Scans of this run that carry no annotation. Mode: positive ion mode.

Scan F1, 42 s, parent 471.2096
(86.0963, 49)
(116.0357, 59)
(122.0602, 51)
(128.0722, 42)
(132.0676, 96)
(160.0439, 427)
(162.0550, 121)
(174.0576, 63)
(195.0774, 745)
(201.0527, 46)
(223.0722, 1000)
(224.0773, 126)
(232.1415, 52)
(267.0950, 53)
(270.1434, 47)
(275.0685, 40)
(277.0809, 75)
(294.1479, 123)
(322.1434, 96)
(349.0946, 57)

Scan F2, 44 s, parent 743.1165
(105.0715, 193)
(122.0986, 152)
(144.0677, 40)
(168.0656, 62)
(323.1081, 53)
(622.0306, 1000)
(623.0342, 90)
(624.0248, 44)
(644.0069, 58)

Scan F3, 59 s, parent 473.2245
(70.0676, 58)
(110.0732, 39)
(116.0714, 213)
(122.0617, 94)
(161.0764, 36)
(195.0768, 761)
(196.0802, 61)
(201.1285, 48)
(213.0878, 75)
(215.1392, 49)
(223.0723, 1000)
(224.0748, 161)
(225.0691, 40)
(232.1407, 49)
(242.0884, 54)
(294.1446, 147)
(322.1357, 116)
(323.1469, 51)

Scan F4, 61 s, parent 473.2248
(85.0283, 35)
(116.0709, 64)
(122.0597, 44)
(166.0532, 29)
(195.0771, 570)
(196.0773, 65)
(223.0722, 1000)
(224.0735, 152)
(225.0764, 49)
(294.1426, 160)
(295.1430, 43)
(322.1420, 32)
(358.0028, 29)

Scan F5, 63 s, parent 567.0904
(114.0391, 42)
(116.0713, 42)
(122.0263, 100)
(132.0132, 55)
(133.0327, 37)
(134.0632, 44)
(160.0057, 41)
(160.0435, 1000)
(161.0457, 131)
(162.0556, 130)
(171.0239, 44)
(177.0324, 37)
(190.0514, 51)
(200.0377, 43)
(217.0289, 82)
(217.0569, 59)
(234.0232, 36)
(255.0417, 48)
(260.0719, 36)
(283.0683, 56)
(293.0599, 175)
(294.0448, 116)
(306.0812, 37)
(311.0705, 266)
(312.0706, 48)
(321.0577, 70)
(328.0897, 51)
(338.0788, 54)
(349.0834, 354)
(350.0883, 147)
(390.1103, 37)
(470.1072, 112)

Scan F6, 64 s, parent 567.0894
(114.0393, 104)
(122.0277, 95)
(134.0621, 38)
(136.0779, 52)
(159.0240, 37)
(160.0109, 44)
(160.0428, 1000)
(161.0451, 134)
(162.0525, 116)
(171.0245, 33)
(177.0322, 44)
(189.0705, 36)
(190.0497, 122)
(217.0282, 65)
(217.0626, 56)
(236.0390, 30)
(255.0422, 61)
(265.0652, 87)
(275.0668, 59)
(283.0763, 82)
(293.0597, 220)
(294.0439, 122)
(295.0516, 54)
(303.0833, 29)
(311.0705, 257)
(312.0710, 29)
(321.0568, 84)
(328.0976, 52)
(332.0624, 72)
(338.0827, 28)
(349.0851, 368)
(350.0889, 112)
(351.0853, 38)
(391.1173, 30)
(424.0997, 45)
(470.1020, 100)

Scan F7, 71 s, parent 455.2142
(116.0724, 107)
(122.0607, 49)
(133.0760, 22)
(149.0720, 22)
(166.0517, 45)
(195.0772, 810)
(196.0803, 72)
(223.0721, 1000)
(224.0749, 128)
(225.0790, 22)
(232.1465, 47)
(294.1475, 63)
(295.1480, 22)
(322.1398, 82)

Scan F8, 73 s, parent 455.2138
(116.0717, 138)
(122.0619, 25)
(166.0490, 24)
(179.0833, 39)
(195.0768, 693)
(196.0796, 117)
(213.0872, 44)
(223.0719, 1000)
(224.0753, 125)
(232.1462, 29)
(294.1476, 70)
(295.1464, 20)
(322.1409, 69)

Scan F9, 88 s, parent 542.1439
(113.0354, 94)
(114.0384, 187)
(160.0438, 1000)
(161.0486, 88)
(162.0412, 27)
(207.0759, 100)
(208.0874, 22)

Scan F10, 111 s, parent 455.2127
(116.0726, 179)
(122.0616, 74)
(166.0897, 73)
(184.0630, 45)
(195.0756, 622)
(196.0797, 79)
(223.0727, 1000)
(224.0759, 126)
(232.1446, 45)
(294.1435, 62)
(295.1454, 50)
(322.1359, 75)
(349.0912, 50)

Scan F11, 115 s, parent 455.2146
(116.0716, 135)
(122.0608, 36)
(161.0723, 30)
(179.0860, 43)
(195.0776, 814)
(196.0808, 109)
(223.0717, 1000)
(224.0753, 157)
(232.1461, 35)
(294.1454, 108)
(322.1411, 47)
(323.1475, 29)

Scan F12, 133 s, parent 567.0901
(114.0378, 90)
(122.0266, 51)
(128.0728, 29)
(160.0436, 1000)
(161.0470, 86)
(162.0555, 154)
(174.0563, 34)
(189.0682, 37)
(190.0501, 98)
(217.0266, 52)
(217.0588, 54)
(218.0672, 37)
(254.0494, 34)
(265.0680, 70)
(275.0638, 29)
(283.0774, 127)
(293.0590, 209)
(294.0424, 103)
(311.0721, 193)
(321.0558, 43)
(323.1056, 34)
(338.0789, 46)
(349.0860, 322)
(350.0862, 43)
(351.0793, 29)
(388.0984, 33)
(424.1003, 50)
(470.1012, 89)

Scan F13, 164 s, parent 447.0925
(70.0655, 33)
(86.0974, 31)
(110.0690, 42)
(116.0647, 28)
(128.0644, 34)
(132.1053, 52)
(136.0752, 51)
(153.0219, 29)
(156.0768, 43)
(160.0460, 32)
(173.0912, 36)
(173.1290, 149)
(186.0791, 30)
(187.1112, 53)
(200.1343, 29)
(201.1237, 54)
(205.1032, 29)
(235.1132, 35)
(247.1274, 34)
(253.1119, 30)
(271.0602, 1000)
(272.0638, 120)
(322.1396, 30)
(350.1667, 42)
(444.1309, 30)

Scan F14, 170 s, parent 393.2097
(70.0663, 89)
(80.0513, 36)
(110.0707, 41)
(116.0723, 115)
(120.0830, 78)
(129.1031, 39)
(136.0806, 39)
(146.0609, 42)
(147.0822, 38)
(160.0432, 60)
(270.9809, 36)
(393.2100, 1000)

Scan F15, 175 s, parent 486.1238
(87.0272, 27)
(107.0502, 59)
(114.0382, 261)
(116.0741, 32)
(122.0280, 26)
(122.0613, 42)
(126.0230, 39)
(133.1016, 22)
(134.0617, 43)
(160.0432, 1000)
(161.0462, 59)
(161.0720, 27)
(162.0549, 110)
(163.0871, 26)
(187.0553, 53)
(189.0676, 30)
(191.0791, 29)
(209.0377, 29)
(217.0606, 131)
(218.0656, 24)
(223.0709, 27)
(229.0636, 23)
(243.0430, 60)
(255.0447, 149)
(275.0661, 32)
(285.0739, 36)
(303.0792, 36)
(305.0944, 34)
(309.0536, 60)
(321.0887, 28)
(331.0781, 50)
(332.0641, 51)
(333.0678, 25)
(349.0860, 438)
(350.0899, 77)
(351.0897, 46)

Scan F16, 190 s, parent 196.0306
(107.0512, 95)
(109.9602, 39)
(135.0452, 118)
(153.0129, 1000)
(154.0175, 59)
(181.0078, 889)
(182.0107, 84)
(183.0038, 36)

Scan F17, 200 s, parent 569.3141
(70.0666, 88)
(116.0687, 27)
(120.0812, 33)
(128.0743, 67)
(129.1032, 105)
(136.0741, 32)
(143.0813, 30)
(147.0790, 38)
(157.0983, 40)
(173.0917, 61)
(177.0555, 31)
(193.1033, 27)
(197.0822, 52)
(199.1796, 40)
(236.1104, 28)
(272.0709, 34)
(285.1591, 27)
(342.9956, 40)
(360.9994, 33)
(366.0134, 32)
(447.2682, 79)
(470.2165, 32)
(475.3186, 36)
(567.3254, 28)
(569.3130, 1000)

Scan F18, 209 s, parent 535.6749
(107.0492, 37)
(114.0373, 178)
(116.0727, 40)
(122.0607, 236)
(134.0573, 32)
(148.0053, 38)
(160.0432, 1000)
(161.0451, 89)
(162.0387, 88)
(174.0588, 112)
(177.0568, 30)
(179.0865, 32)
(189.0698, 273)
(191.0825, 83)
(217.0607, 161)
(218.0641, 40)
(229.0608, 46)
(255.0544, 43)
(257.0549, 31)
(271.1068, 38)
(275.0673, 95)
(277.0949, 53)
(285.0754, 65)
(286.0764, 31)
(295.1125, 37)
(303.0781, 39)
(311.1044, 126)
(312.1003, 35)
(321.0920, 42)
(323.1076, 214)
(325.1145, 34)
(332.0781, 33)
(338.1118, 45)
(349.0863, 420)
(350.0912, 58)
(470.1404, 34)

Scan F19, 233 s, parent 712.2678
(148.0042, 19)
(409.2367, 22)
(498.2317, 14)
(499.2342, 15)
(532.2054, 25)
(534.2477, 90)
(535.2532, 30)
(536.2416, 10)
(550.2150, 508)
(551.2172, 153)
(552.2205, 57)
(553.2297, 15)
(554.2448, 27)
(555.2498, 10)
(568.2286, 82)
(569.2303, 21)
(696.3071, 10)
(697.2936, 11)
(712.2671, 1000)

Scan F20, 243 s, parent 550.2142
(126.0232, 105)
(148.0046, 99)
(283.0618, 58)
(357.2247, 70)
(377.1487, 66)
(409.2364, 217)
(427.2465, 104)
(500.2162, 206)
(516.2261, 81)
(518.2180, 202)
(532.2173, 108)
(534.2435, 154)
(536.2374, 467)
(537.2556, 60)
(550.2162, 1000)

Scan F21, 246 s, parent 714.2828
(411.2513, 12)
(518.2563, 6)
(522.2290, 6)
(534.2155, 11)
(536.2659, 29)
(537.2690, 8)
(552.2313, 79)
(553.2321, 15)
(554.2338, 9)
(573.3036, 14)
(574.3115, 5)
(698.3189, 61)
(699.3231, 17)
(700.3168, 6)
(714.2831, 1000)

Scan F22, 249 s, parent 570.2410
(133.0890, 30)
(137.0614, 28)
(299.1330, 20)
(313.0596, 20)
(473.1974, 24)
(532.1815, 55)
(534.2165, 26)
(550.1952, 39)
(551.1998, 26)
(552.2339, 254)
(553.2378, 88)
(554.2361, 51)
(567.3478, 64)
(568.2222, 133)
(568.3233, 18)
(568.3539, 29)
(570.2408, 1000)

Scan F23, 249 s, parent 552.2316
(121.1032, 31)
(126.0240, 59)
(133.0839, 45)
(138.0551, 39)
(147.0811, 32)
(148.0046, 261)
(159.0931, 31)
(201.0075, 32)
(218.0098, 44)
(227.1758, 46)
(255.2127, 39)
(335.2339, 51)
(375.2333, 37)
(393.2396, 66)
(411.2481, 84)
(427.2395, 45)
(429.2602, 43)
(430.2639, 38)
(460.2496, 45)
(463.1997, 32)
(478.2619, 68)
(482.2357, 51)
(500.2496, 208)
(501.2397, 52)
(514.2783, 34)
(516.2224, 73)
(518.2479, 161)
(519.2411, 86)
(532.2108, 32)
(534.1824, 49)
(534.2318, 122)
(535.2231, 53)
(536.2481, 214)
(537.2382, 82)
(549.3248, 66)
(552.2285, 1000)

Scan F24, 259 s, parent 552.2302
(121.1006, 18)
(126.0225, 19)
(462.2663, 21)
(463.2667, 17)
(500.2127, 120)
(501.2177, 45)
(518.2237, 196)
(519.2257, 67)
(534.2148, 56)
(536.2357, 774)
(537.2389, 236)
(538.2311, 49)
(552.2314, 1000)

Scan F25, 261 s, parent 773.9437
(126.0227, 38)
(208.0647, 29)
(227.1440, 35)
(319.2428, 65)
(337.2534, 265)
(338.2568, 65)
(462.2679, 1000)
(463.2714, 304)
(464.2693, 92)
(480.2780, 262)
(481.2818, 82)
(482.2794, 26)
(498.2885, 124)
(499.2920, 40)
(516.2985, 34)

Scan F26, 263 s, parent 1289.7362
(337.2538, 89)
(338.2571, 24)
(462.2686, 1000)
(463.2715, 279)
(464.2716, 82)
(480.2790, 673)
(481.2821, 207)
(482.2807, 57)
(498.2893, 641)
(499.2918, 194)
(500.2905, 57)
(516.2991, 297)
(517.3021, 77)
(518.3013, 28)
(1013.5793, 35)
(1014.5826, 23)
(1031.5897, 443)
(1032.5918, 275)
(1033.5931, 145)
(1034.5928, 44)

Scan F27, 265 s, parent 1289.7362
(337.2531, 90)
(338.2569, 24)
(462.2686, 1000)
(463.2712, 281)
(464.2705, 79)
(465.2719, 23)
(480.2791, 664)
(481.2829, 182)
(482.2793, 55)
(498.2893, 593)
(499.2929, 183)
(500.2911, 57)
(516.2996, 272)
(517.3030, 90)
(518.3004, 25)
(1013.5776, 27)
(1031.5895, 407)
(1032.5925, 231)
(1033.5929, 115)
(1034.5969, 44)

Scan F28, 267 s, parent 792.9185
(126.0221, 59)
(148.0054, 26)
(208.0629, 33)
(209.1333, 30)
(213.1649, 23)
(227.1418, 50)
(319.2422, 79)
(337.2527, 327)
(338.2558, 72)
(413.2693, 27)
(462.2677, 1000)
(463.2708, 315)
(464.2693, 97)
(465.2691, 30)
(480.2766, 169)
(481.2795, 69)
(484.2540, 25)
(498.2882, 76)
(499.2937, 24)
(500.2152, 371)
(501.2178, 100)
(502.2609, 74)
(518.2231, 98)
(519.2307, 41)
(520.2687, 57)
(536.2399, 37)
(537.2400, 21)
(538.2815, 156)
(539.2889, 28)
(554.2458, 145)
(555.2524, 37)
(560.2627, 63)

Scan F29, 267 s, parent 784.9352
(126.0220, 27)
(148.0050, 95)
(159.1190, 22)
(208.0645, 25)
(213.1667, 29)
(227.1454, 39)
(319.2429, 51)
(337.2547, 263)
(338.2575, 59)
(395.2566, 100)
(396.2614, 34)
(413.2675, 133)
(462.2684, 1000)
(463.2701, 330)
(464.2638, 98)
(480.2785, 219)
(481.2804, 65)
(484.2523, 102)
(485.2587, 40)
(498.2882, 84)
(499.2927, 40)
(502.2579, 158)
(503.2664, 118)
(504.2596, 38)
(516.3017, 29)
(520.2701, 284)
(521.2756, 80)
(522.2828, 31)
(538.2807, 558)
(539.2833, 216)
(540.2860, 77)

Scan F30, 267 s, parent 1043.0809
(319.2401, 33)
(337.2535, 130)
(338.2556, 28)
(413.2667, 37)
(462.2685, 1000)
(463.2727, 248)
(464.2672, 68)
(480.2790, 458)
(481.2845, 133)
(482.2813, 30)
(498.2898, 357)
(499.2944, 111)
(500.2962, 32)
(502.2583, 32)
(516.2994, 165)
(517.3001, 69)
(520.2703, 108)
(521.2720, 33)
(538.2809, 560)
(539.2849, 165)
(540.2795, 51)
(1031.5886, 169)
(1032.5941, 73)
(1033.5948, 46)
(1034.5942, 22)

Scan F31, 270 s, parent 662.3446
(126.0228, 94)
(208.0644, 61)
(213.1644, 23)
(227.1805, 30)
(241.1954, 30)
(319.2439, 40)
(337.2535, 184)
(338.2566, 48)
(355.2641, 36)
(462.2677, 1000)
(463.2713, 291)
(464.2695, 85)
(480.2781, 213)
(481.2822, 67)
(482.2819, 22)

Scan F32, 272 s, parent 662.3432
(126.0231, 112)
(208.0645, 75)
(213.1648, 26)
(227.1807, 29)
(241.1954, 33)
(319.2436, 53)
(337.2537, 200)
(338.2573, 60)
(355.2624, 27)
(462.2679, 1000)
(463.2714, 294)
(464.2699, 76)
(465.2698, 22)
(480.2785, 210)
(481.2816, 57)

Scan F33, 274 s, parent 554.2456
(136.0773, 22)
(148.0041, 29)
(160.0467, 23)
(173.1335, 25)
(279.0559, 28)
(363.0689, 28)
(381.0741, 28)
(423.0873, 38)
(441.0886, 24)
(500.2121, 26)
(518.2219, 44)
(534.2267, 36)
(536.2440, 195)
(537.2385, 53)
(538.2447, 23)
(539.2900, 23)
(552.2368, 78)
(554.2471, 1000)

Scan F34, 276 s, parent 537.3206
(85.0302, 268)
(109.1022, 47)
(111.0826, 57)
(121.1024, 44)
(122.0268, 60)
(126.0227, 470)
(128.0190, 64)
(135.1170, 47)
(144.1020, 198)
(148.0037, 46)
(162.1129, 73)
(205.1956, 82)
(223.2068, 123)
(251.2010, 73)
(268.2274, 58)
(269.2111, 103)
(287.2212, 202)
(288.2232, 78)
(311.2359, 50)
(325.2389, 70)
(353.2333, 57)
(358.2081, 157)
(359.2076, 51)
(363.2665, 224)
(364.2719, 50)
(376.2127, 56)
(381.2825, 142)
(395.2468, 51)
(411.3211, 218)
(412.3064, 971)
(413.3122, 252)
(414.3140, 62)
(484.2516, 90)
(502.3008, 92)
(520.2994, 48)
(537.3188, 1000)

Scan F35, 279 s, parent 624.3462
(393.9711, 28)
(455.9873, 20)
(475.9933, 26)
(477.9900, 48)
(540.0069, 125)
(558.0165, 38)
(622.0286, 1000)

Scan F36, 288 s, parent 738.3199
(148.0031, 18)
(542.2933, 39)
(543.2941, 10)
(558.2610, 57)
(559.2549, 18)
(560.3000, 61)
(561.3031, 24)
(574.2477, 12)
(576.1508, 5)
(576.2684, 240)
(577.2708, 90)
(578.2701, 26)
(579.2500, 5)
(597.2298, 5)
(610.2737, 8)
(617.3004, 6)
(618.2819, 11)
(722.3552, 9)
(736.3104, 19)
(736.4186, 6)
(738.3204, 1000)

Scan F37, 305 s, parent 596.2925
(137.1326, 22)
(395.3010, 25)
(397.3100, 54)
(433.3329, 59)
(516.2097, 137)
(517.2048, 31)
(534.1694, 24)
(534.2234, 276)
(535.2215, 92)
(558.2361, 20)
(576.2592, 75)
(577.2823, 38)
(578.2814, 70)
(579.2816, 23)
(594.2786, 1000)
(596.2927, 778)

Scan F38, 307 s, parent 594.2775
(126.0237, 29)
(379.3037, 50)
(383.2907, 34)
(395.3034, 81)
(396.2946, 37)
(397.3119, 57)
(413.3027, 61)
(431.3196, 63)
(534.2220, 43)
(542.2559, 43)
(560.2635, 45)
(576.2667, 81)
(577.2734, 47)
(578.2839, 414)
(579.2886, 140)
(594.2744, 1000)

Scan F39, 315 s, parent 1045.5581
(85.0298, 32)
(95.0875, 24)
(129.0556, 58)
(141.0184, 88)
(145.0505, 30)
(147.0668, 89)
(159.0311, 50)
(163.0625, 67)
(163.1504, 37)
(177.0401, 35)
(177.1633, 41)
(179.1791, 27)
(187.1477, 29)
(189.1640, 37)
(201.1663, 35)
(203.1789, 80)
(205.1569, 38)
(217.1954, 96)
(219.1771, 33)
(243.2135, 46)
(305.0877, 27)
(309.1153, 24)
(365.3213, 63)
(366.3262, 26)
(405.3533, 188)
(406.3554, 68)
(407.3628, 28)
(421.3545, 34)
(423.3626, 1000)
(424.3638, 248)
(425.3668, 49)
(441.3754, 37)
(511.3764, 71)
(581.3822, 64)
(582.3882, 47)
(599.3986, 130)

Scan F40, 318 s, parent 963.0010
(123.1188, 87)
(129.0551, 315)
(141.0205, 92)
(147.0660, 116)
(147.1143, 73)
(191.1790, 74)
(203.1797, 144)
(205.1588, 65)
(217.1957, 92)
(331.0972, 111)
(416.0961, 73)
(423.3623, 273)
(424.3715, 103)
(441.3705, 144)
(442.3768, 107)
(445.1281, 124)
(481.0911, 67)
(491.2436, 110)
(491.7492, 179)
(500.2513, 245)
(500.7498, 85)
(507.1328, 1000)
(508.1380, 175)
(523.0991, 85)
(541.1058, 71)
(622.0414, 103)
(646.2994, 63)
(720.9311, 59)
(724.3052, 66)
(733.2949, 62)
(808.4413, 59)
(835.4186, 85)
(853.4236, 107)
(889.9569, 72)
(890.4818, 62)
(963.0048, 90)

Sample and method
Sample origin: Acinonyx jubatus
Acquired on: maXis
Study: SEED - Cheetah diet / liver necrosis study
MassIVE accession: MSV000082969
